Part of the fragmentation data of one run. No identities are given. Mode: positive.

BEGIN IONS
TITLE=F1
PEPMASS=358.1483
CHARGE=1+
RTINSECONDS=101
85.0286 4
124.0395 4
152.0343 8
181.0368 8
194.0450 6
196.0946 100
197.0982 10
358.1483 26
END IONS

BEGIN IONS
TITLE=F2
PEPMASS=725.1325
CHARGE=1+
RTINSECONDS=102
84.9607 23
147.0461 12
194.0125 19
210.0075 37
222.0075 30
224.0235 23
228.0180 22
231.9919 30
238.0022 18
240.0181 72
250.0022 48
258.0284 17
264.0180 23
268.0172 14
280.0132 16
282.0282 13
298.0229 21
322.0235 15
357.0458 14
367.0239 15
385.0345 39
403.0448 26
425.0293 86
426.0314 21
443.0400 100
444.0426 24
485.0515 25
545.0723 37
END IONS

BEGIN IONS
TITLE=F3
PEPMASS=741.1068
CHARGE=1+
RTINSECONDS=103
147.0442 58
151.9795 41
158.9738 21
163.0413 22
191.9743 28
207.9694 40
209.9850 56
219.9692 29
225.9801 64
234.9904 57
235.9643 36
236.9718 57
237.9795 54
249.9790 18
253.9739 24
261.9793 46
275.9936 18
277.9741 20
278.9831 18
279.9901 42
287.0113 21
303.9889 20
343.0014 28
382.0210 22
397.0095 100
398.0138 43
398.9986 35
434.0038 26
END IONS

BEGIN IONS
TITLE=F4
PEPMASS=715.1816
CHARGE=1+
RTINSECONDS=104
147.0441 65
148.0475 6
163.0390 17
164.0343 100
165.0379 8
182.0449 52
183.0483 5
END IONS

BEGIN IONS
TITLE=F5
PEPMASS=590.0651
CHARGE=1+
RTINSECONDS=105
84.9599 11
98.9765 9
147.0461 10
173.0140 6
210.0110 16
219.0213 11
222.0072 23
224.0230 21
228.0229 8
236.0261 7
237.0320 9
240.0181 100
241.0244 7
242.0339 12
252.0178 13
258.0286 26
264.0173 20
280.0123 33
282.0284 15
298.0228 45
308.0126 6
322.0231 59
323.0274 11
340.0347 33
391.9926 25
409.0305 13
410.0121 12
572.0550 16
END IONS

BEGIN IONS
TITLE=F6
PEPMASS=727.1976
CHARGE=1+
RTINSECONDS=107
138.0569 12
139.0629 78
140.0708 100
141.0758 7
145.0622 8
147.0443 51
148.0487 6
150.0553 21
152.0707 23
163.0411 10
164.0731 12
181.0608 38
210.0785 6
228.0870 56
229.0924 4
263.0327 57
264.0401 8
284.1277 12
338.0651 37
390.1407 13
END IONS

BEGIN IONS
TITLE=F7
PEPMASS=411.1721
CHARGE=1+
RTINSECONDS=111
85.0291 5
150.0563 4
203.0527 45
231.1032 11
249.1097 89
250.1171 12
251.0928 8
411.1700 100
END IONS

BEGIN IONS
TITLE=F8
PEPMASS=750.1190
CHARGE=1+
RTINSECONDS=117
85.0286 33
97.0285 20
127.0391 16
145.0497 8
150.0571 12
166.0501 40
167.0535 9
178.0500 100
179.0534 24
185.0425 8
194.0450 26
195.0486 8
196.0613 25
197.0642 9
197.1172 9
212.0590 9
252.0179 7
270.0284 14
294.0282 29
295.0556 9
296.0600 47
312.0386 15
336.0392 8
377.0869 21
380.0952 8
396.0668 8
429.0599 7
442.0662 8
END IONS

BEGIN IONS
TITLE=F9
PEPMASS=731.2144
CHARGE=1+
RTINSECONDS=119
150.0551 10
166.0500 18
178.0500 100
179.0534 10
194.0449 19
196.0605 27
212.0555 7
END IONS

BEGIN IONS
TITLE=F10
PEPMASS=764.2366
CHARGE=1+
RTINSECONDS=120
85.0285 6
138.0550 5
166.0500 93
167.0534 8
194.0449 100
195.0484 11
212.0554 66
213.0588 8
END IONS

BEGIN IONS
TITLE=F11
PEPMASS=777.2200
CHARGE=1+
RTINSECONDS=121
110.0601 5
123.0441 5
137.0471 5
153.0545 6
166.0500 88
167.0534 9
181.0370 12
194.0449 100
195.0484 11
196.0605 58
197.0639 6
212.0554 37
224.0555 94
225.0592 13
242.0659 22
END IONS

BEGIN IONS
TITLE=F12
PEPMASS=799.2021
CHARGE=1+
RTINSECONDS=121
185.0422 88
186.0460 6
191.0553 16
203.0527 20
218.0425 4
231.0477 53
232.0512 4
266.9822 4
396.0903 14
426.1010 100
427.1043 20
END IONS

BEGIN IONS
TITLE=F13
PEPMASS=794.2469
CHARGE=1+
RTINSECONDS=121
153.0545 5
166.0500 18
181.0370 11
194.0449 19
196.0605 62
197.0639 6
212.0554 11
224.0555 100
225.0592 13
242.0659 51
243.0692 6
END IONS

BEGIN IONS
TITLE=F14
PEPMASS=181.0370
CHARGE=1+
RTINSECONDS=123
95.0128 6
113.9637 24
117.0335 5
122.0601 14
131.9743 10
135.0441 15
138.0548 5
145.0285 18
159.9691 5
163.0391 100
164.0446 11
164.0704 5
166.0136 70
167.0175 7
181.0370 88
END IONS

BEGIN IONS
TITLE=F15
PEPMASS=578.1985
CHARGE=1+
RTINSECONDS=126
130.0653 4
140.0707 8
150.0551 5
157.0762 27
177.0551 4
203.0815 100
204.0852 13
214.0710 7
325.1181 12
342.1450 26
343.1489 6
END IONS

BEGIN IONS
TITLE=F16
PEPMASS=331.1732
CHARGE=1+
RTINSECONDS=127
84.9598 16
102.9714 3
116.1069 2
121.0663 2
134.0215 4
153.1275 2
187.0240 3
188.0344 2
194.0128 3
198.0072 3
208.9998 9
212.0263 2
224.0233 7
227.0104 5
236.0032 2
240.0182 3
242.0337 3
250.0021 12
255.0784 3
257.0900 3
258.0288 2
267.9861 2
268.0126 30
269.0161 3
286.0228 11
301.0835 1
304.0385 2
331.1723 100
END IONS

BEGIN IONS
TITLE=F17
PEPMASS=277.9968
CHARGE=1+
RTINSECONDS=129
84.9598 100
86.0966 20
102.9703 24
120.9809 12
248.0528 7
END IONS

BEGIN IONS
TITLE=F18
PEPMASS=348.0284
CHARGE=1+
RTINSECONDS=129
95.0502 8
123.0443 5
128.9651 6
151.9794 17
164.0343 8
181.9899 39
200.0007 7
209.9849 100
210.9879 11
212.0011 20
212.9849 12
221.9850 20
225.9835 9
227.9969 5
230.9953 7
237.9796 25
239.9960 41
241.0020 6
243.9789 6
255.9902 50
256.9935 6
265.9742 35
266.9772 6
268.0127 6
283.9847 8
285.9861 6
307.0004 19
325.0116 9
END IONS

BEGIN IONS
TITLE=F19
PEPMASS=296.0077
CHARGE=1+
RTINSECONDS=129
84.9599 100
102.9703 20
120.9808 8
121.0663 5
200.0298 24
201.0375 6
232.9282 6
240.0180 6
246.0357 7
250.9384 4
254.0288 5
256.0195 54
274.0301 13
277.9969 10
296.0074 25
END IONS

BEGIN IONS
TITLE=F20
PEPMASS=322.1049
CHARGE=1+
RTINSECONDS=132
84.0446 6
84.9603 1
85.0295 1
98.9761 1
121.0660 3
130.0510 3
147.0452 1
149.0730 3
163.0405 2
169.0274 2
177.0342 1
177.0566 2
184.0987 1
212.0716 3
213.0782 5
216.1089 1
226.0320 1
232.9296 1
238.0321 1
248.0565 1
265.0885 1
272.2866 1
282.0223 2
300.0305 1
306.1755 1
317.7181 1
322.1048 100
END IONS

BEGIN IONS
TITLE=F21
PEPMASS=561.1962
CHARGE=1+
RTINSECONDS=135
95.0106 27
113.0217 33
185.0440 56
201.0391 51
202.0625 100
203.0536 49
379.1957 27
449.0141 27
504.8194 27
END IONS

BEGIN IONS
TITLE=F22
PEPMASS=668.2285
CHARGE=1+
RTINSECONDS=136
163.0402 5
184.0761 11
265.1003 7
281.0918 77
282.0960 15
309.0864 100
310.0894 27
327.0976 60
328.1063 13
END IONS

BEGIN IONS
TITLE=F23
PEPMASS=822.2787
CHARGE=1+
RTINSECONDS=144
153.0546 7
166.0500 36
167.0537 4
181.0370 12
194.0450 11
196.0605 100
197.0641 11
224.0555 36
225.0624 11
226.0716 7
256.0814 21
379.0869 6
437.1418 75
END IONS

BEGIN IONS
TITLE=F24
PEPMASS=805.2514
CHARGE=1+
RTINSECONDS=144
123.0441 4
153.0547 6
166.0500 100
167.0535 9
181.0370 10
194.0449 24
195.0510 5
196.0605 66
197.0639 8
224.0556 14
225.0625 7
226.0710 9
END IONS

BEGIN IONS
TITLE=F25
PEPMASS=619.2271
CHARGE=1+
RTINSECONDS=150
140.0684 11
155.0836 16
177.0573 8
185.0421 10
199.0745 7
201.0369 20
203.0527 21
216.1025 12
231.0437 17
232.0496 7
232.0706 100
233.0789 22
234.1126 18
262.1106 8
280.1196 14
287.0546 16
337.1215 22
365.1172 8
375.1384 14
383.1353 9
403.1333 13
411.1412 39
412.1534 9
458.1593 37
459.1635 15
512.1694 13
587.2018 44
588.2049 18
END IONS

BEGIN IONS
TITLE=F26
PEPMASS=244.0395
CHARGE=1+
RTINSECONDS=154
179.9968 23
198.0074 100
199.0139 7
216.0182 17
END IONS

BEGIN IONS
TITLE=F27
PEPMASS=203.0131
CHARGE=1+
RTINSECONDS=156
118.0231 5
127.0285 12
139.9838 7
141.0259 51
147.1167 4
150.0313 100
159.0365 7
198.0072 6
END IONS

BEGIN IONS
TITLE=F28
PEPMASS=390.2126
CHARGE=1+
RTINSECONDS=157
119.0339 5
127.0390 4
136.0621 7
149.0235 100
150.0271 4
166.0500 11
167.0340 11
194.0448 9
390.2135 52
END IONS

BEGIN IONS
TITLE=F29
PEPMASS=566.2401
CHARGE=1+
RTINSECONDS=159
81.0344 4
130.0501 28
131.0464 5
140.0692 4
149.0391 7
160.0078 5
177.0329 100
178.0370 4
184.0756 5
193.1258 9
288.0698 15
301.0367 8
306.0753 21
331.0844 5
END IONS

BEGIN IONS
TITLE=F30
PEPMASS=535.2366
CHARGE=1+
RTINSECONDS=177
145.0283 5
163.0391 100
164.0424 8
181.0494 4
194.0447 11
287.0546 13
307.0802 7
431.1887 38
432.1923 10
END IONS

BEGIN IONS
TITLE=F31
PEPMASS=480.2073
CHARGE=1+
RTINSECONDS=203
95.0492 4
109.1014 4
121.0649 12
133.0649 7
185.1325 8
203.1434 7
213.1275 7
231.1380 18
249.1248 5
249.1485 100
250.1519 20
259.1341 4
277.1432 4
427.1592 8
END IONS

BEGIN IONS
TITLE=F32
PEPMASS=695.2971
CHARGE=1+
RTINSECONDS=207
93.0708 5
121.0649 78
122.0690 6
145.0626 13
155.0840 18
231.0434 24
236.1283 40
237.1340 5
324.1620 6
356.1447 6
356.1857 100
357.1960 22
497.2235 4
534.2361 22
535.2363 4
547.2038 4
588.2444 5
598.1306 4
663.2730 34
664.2844 16
END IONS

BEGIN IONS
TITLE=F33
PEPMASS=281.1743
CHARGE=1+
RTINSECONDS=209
79.0545 84
81.0700 72
83.0499 29
83.0862 11
84.9605 14
91.0542 64
93.0699 100
95.0495 17
95.0865 66
97.0657 25
105.0698 57
107.0858 47
109.1021 13
119.0859 55
121.1019 19
123.0818 24
129.0711 31
133.1028 29
143.0867 13
145.1031 34
147.1169 81
161.1343 13
166.0514 11
171.1170 44
189.1296 20
216.9532 11
234.9647 24
249.1134 31
END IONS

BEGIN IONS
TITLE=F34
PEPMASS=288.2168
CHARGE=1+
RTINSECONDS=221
90.9766 12
212.1072 10
228.0932 24
229.0973 22
229.1333 24
240.1021 5
242.1050 30
243.1080 5
257.1283 100
258.1317 14
END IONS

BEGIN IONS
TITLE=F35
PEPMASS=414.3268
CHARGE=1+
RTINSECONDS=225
90.0551 13
130.1227 5
210.1492 6
228.1605 4
228.1954 6
242.1751 12
254.2114 24
255.2148 5
260.1855 28
272.2218 100
273.2251 19
396.3120 18
397.3148 6
414.3216 16
END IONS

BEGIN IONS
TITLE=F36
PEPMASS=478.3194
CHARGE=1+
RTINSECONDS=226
93.0700 5
121.0648 100
122.0682 10
184.1333 10
202.1438 13
304.1906 5
322.2011 69
323.2044 19
460.3055 11
461.3093 4
478.3240 10
END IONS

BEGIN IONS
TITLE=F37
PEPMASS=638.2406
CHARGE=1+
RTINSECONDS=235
201.0211 10
211.0417 4
219.0323 11
222.0583 11
224.0732 3
235.0080 3
240.0691 7
255.0298 13
268.0648 14
286.0735 5
294.0401 14
312.0494 82
330.0615 13
331.1577 18
346.0428 8
349.1686 27
350.1792 7
365.1456 14
383.1577 17
509.1985 14
563.2197 8
620.2341 5
638.2419 100
END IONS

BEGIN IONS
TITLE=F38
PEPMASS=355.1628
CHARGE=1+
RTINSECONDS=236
84.0809 7
102.0914 100
103.0947 10
160.0393 7
166.0524 7
175.0606 5
184.1361 5
188.0683 8
202.0839 24
203.0915 19
246.1492 7
355.1629 14
END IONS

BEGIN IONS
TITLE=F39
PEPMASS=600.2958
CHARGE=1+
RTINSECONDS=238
81.0700 7
93.0700 5
95.0856 5
168.0844 9
231.0436 7
242.1208 6
264.1413 5
270.1031 12
271.1091 4
275.2001 8
282.1519 34
283.1552 5
350.2147 15
368.2256 11
384.1714 28
385.1765 11
453.2419 100
454.2451 34
455.2429 7
525.2632 6
END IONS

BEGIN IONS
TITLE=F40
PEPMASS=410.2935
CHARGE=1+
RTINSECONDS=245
95.0863 4
105.0710 5
119.0870 4
121.0663 4
182.1567 7
209.1153 8
254.1763 7
268.1633 4
268.1906 100
269.1328 5
269.1938 16
298.1672 5
410.2906 94
END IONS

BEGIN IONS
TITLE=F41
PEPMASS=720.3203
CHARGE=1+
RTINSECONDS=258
95.0104 10
96.0183 14
97.0261 12
113.0210 14
125.0209 11
127.0367 12
128.0446 10
141.0522 13
157.0471 15
158.0564 6
169.0471 25
185.0450 15
186.0496 11
200.0318 92
201.0355 14
216.0301 5
218.0421 13
231.0509 5
347.2198 13
363.2208 5
379.0875 100
380.0947 95
381.0996 14
509.2722 38
510.2780 9
512.2626 14
513.2748 5
527.2834 8
END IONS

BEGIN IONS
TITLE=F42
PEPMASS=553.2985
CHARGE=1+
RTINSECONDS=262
86.0965 6
124.9997 3
184.0734 49
185.0421 3
185.0773 4
331.1010 2
483.2200 3
553.2981 100
END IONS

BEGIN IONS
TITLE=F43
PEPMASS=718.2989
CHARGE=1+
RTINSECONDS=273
78.0460 5
95.0111 9
96.0192 11
97.0270 11
105.0706 8
113.0220 9
121.0660 6
125.0221 7
127.0381 8
141.0536 10
157.0493 9
169.0482 19
185.0445 10
194.0465 20
200.0320 63
218.0452 8
247.1329 21
271.1465 6
277.1430 9
363.2216 9
371.2282 7
379.0872 82
380.0946 100
381.1042 12
397.2417 10
509.2787 8
510.2544 8
701.4399 6
END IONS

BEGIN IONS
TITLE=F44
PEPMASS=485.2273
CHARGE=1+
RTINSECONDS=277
93.0705 4
95.0861 4
105.0710 6
107.0862 4
121.1019 4
134.9819 20
179.1456 6
246.1893 6
286.2427 6
371.1570 8
373.2354 100
374.2390 31
391.2527 6
469.2328 10
485.2284 21
END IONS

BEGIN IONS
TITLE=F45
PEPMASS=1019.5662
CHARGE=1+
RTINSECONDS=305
195.0029 27
311.2574 4
335.2579 9
505.2535 8
537.3032 100
538.3065 32
END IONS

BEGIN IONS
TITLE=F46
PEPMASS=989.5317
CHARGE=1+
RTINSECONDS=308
176.9924 11
195.0029 100
311.2573 7
313.2729 18
505.2535 36
506.2569 11
507.2685 29
END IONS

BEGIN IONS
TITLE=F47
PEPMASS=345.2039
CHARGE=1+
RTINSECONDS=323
345.1639 4
345.2039 100
END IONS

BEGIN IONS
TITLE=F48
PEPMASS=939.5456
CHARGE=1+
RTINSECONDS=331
497.1815 21
498.1852 10
524.1665 7
525.1681 4
556.1958 100
557.1984 57
558.1973 17
569.2031 9
570.2058 6
597.1990 8
598.2016 5
629.2249 100
630.2274 57
631.2258 20
661.2510 31
662.2534 17
663.2514 6
END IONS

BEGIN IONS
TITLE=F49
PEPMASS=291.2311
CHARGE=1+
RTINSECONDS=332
79.0544 57
81.0701 79
83.0857 14
91.0543 20
93.0699 100
95.0856 76
97.1012 11
105.0699 20
107.0856 70
109.1012 42
119.0856 24
121.1012 75
123.1168 16
131.0857 14
133.1012 26
135.1168 78
136.1202 10
145.1012 12
147.1169 22
149.0961 10
149.1326 44
159.1170 14
161.1326 16
163.1481 16
173.1326 11
175.1483 9
259.2055 10
275.2007 13
END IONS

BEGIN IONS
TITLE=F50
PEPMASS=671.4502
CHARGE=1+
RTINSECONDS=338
347.2195 100
348.2227 23
671.4495 72
END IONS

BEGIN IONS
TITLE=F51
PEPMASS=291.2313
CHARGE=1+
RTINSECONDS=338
79.0544 58
81.0700 54
83.0856 12
91.0542 19
93.0699 100
95.0855 43
97.0649 8
97.1012 9
105.0699 17
107.0855 71
109.1012 24
119.0855 22
121.1012 66
131.0856 11
133.1012 26
135.1168 77
136.1202 10
145.1012 11
147.1169 19
149.0981 9
149.1326 50
159.1169 10
161.1325 13
163.1482 14
171.1166 8
175.1483 9
259.2054 10
275.2000 9
END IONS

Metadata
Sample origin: Zea mays with Bacillus subtilis
Mass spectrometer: Q-Exactive
Preparation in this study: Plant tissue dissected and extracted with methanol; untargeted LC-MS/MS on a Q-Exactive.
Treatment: Bacillus subtilis inoculation
Material: corn plant tissue
Extract: methanol
Project: Corn-Bacillus Interaction V
MassIVE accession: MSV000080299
